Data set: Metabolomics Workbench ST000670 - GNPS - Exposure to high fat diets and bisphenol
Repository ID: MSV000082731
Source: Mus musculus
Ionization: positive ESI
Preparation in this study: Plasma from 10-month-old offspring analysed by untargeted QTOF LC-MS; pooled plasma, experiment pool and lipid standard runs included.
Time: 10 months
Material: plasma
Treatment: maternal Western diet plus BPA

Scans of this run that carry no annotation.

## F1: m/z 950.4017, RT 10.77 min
369.3513[100];
613.8906[6];
645.9491[11];
716.6340[23];
950.4107[21]

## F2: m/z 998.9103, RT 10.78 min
88.1123[15];
369.3499[3];
603.5334[4];
613.8882[3];
644.9645[1];
645.9466[8];
651.5389[1];
653.5531[1];
716.6346[4];
933.7992[2];
949.7693[1];
950.4125[13];
950.7767[18];
950.8214[10];
950.9158[1];
950.9625[1];
998.9123[100]

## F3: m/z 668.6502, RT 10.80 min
369.3520[38];
370.3558[100];
371.3591[67]

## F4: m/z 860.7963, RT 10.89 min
537.5248[4];
561.5252[52];
563.5403[83];
565.5552[41];
573.4872[13];
575.5045[4];
587.5392[35];
589.5530[13];
601.5187[15];
671.5738[66];
843.7781[23];
860.8083[100]

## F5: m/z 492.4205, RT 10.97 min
102.1284[100];
383.3321[7];
383.3645[9];
429.3696[12]

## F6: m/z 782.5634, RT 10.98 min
175.1463[2];
184.0728[28];
215.1777[3];
229.1944[2];
261.2604[4];
285.2748[2];
363.1642[2];
369.3516[46];
397.3830[53];
419.2360[2];
429.3742[9];
492.3908[4];
744.6671[31];
782.5721[100]

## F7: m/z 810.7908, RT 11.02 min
184.0723[51];
369.3525[100];
370.3563[8];
537.5248[74];
551.5029[12];
565.5549[14];
668.6372[8];
690.6204[22];
750.5803[30];
793.7613[13];
810.7917[23]

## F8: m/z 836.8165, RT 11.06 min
184.0730[10];
369.3515[52];
397.3831[100];
537.5281[66];
563.5418[74];
565.5554[24];
577.5189[16];
579.5358[78];
591.5729[9];
694.5402[11];
694.6508[45];
819.7834[17];
836.8113[50]

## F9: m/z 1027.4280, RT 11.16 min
634.9353[23];
937.8205[100];
1027.4321[16]

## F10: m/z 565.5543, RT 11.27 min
57.0707[8];
85.1032[4];
163.1118[4];
165.0893[12];
205.1232[4];
257.2282[5];
287.2744[9];
369.3494[80];
369.3795[4];
383.3246[3];
429.2429[11];
429.3767[45];
565.5552[100]

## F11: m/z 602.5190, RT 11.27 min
88.1120[21];
369.3527[33];
369.3803[10];
429.3687[17];
565.5559[100];
602.5196[19]

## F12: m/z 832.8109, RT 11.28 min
184.0725[31];
535.5483[21];
559.5468[19];
565.5506[5];
661.5922[27];
760.5829[100];
832.8080[26]

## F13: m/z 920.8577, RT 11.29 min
549.4883[5];
563.5343[4];
565.5558[100];
577.5218[19];
591.5690[88];
593.5881[10];
619.6056[7];
847.8127[7];
864.8323[46];
920.8665[22]

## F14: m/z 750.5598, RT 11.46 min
88.1127[13];
149.0222[4];
209.0761[2];
279.1610[1];
351.9447[1];
369.3427[1];
370.3483[1];
391.2825[12];
418.1925[1];
419.3135[2];
436.3421[9];
625.0306[2];
649.5678[1];
709.1916[1];
750.5591[100]

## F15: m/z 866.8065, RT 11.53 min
478.3899[5];
551.5037[10];
565.5554[9];
579.5344[18];
593.5873[100];
849.8287[8]

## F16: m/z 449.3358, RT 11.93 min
59.0620[100]

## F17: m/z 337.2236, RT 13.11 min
59.0607[12];
84.0825[8];
88.1141[14];
127.0889[4];
128.9523[15];
178.9601[13];
186.9953[5];
207.9102[3];
236.1401[9];
250.9813[24];
252.9693[16];
254.1517[28];
254.9796[3];
279.0944[43];
337.2248[100]
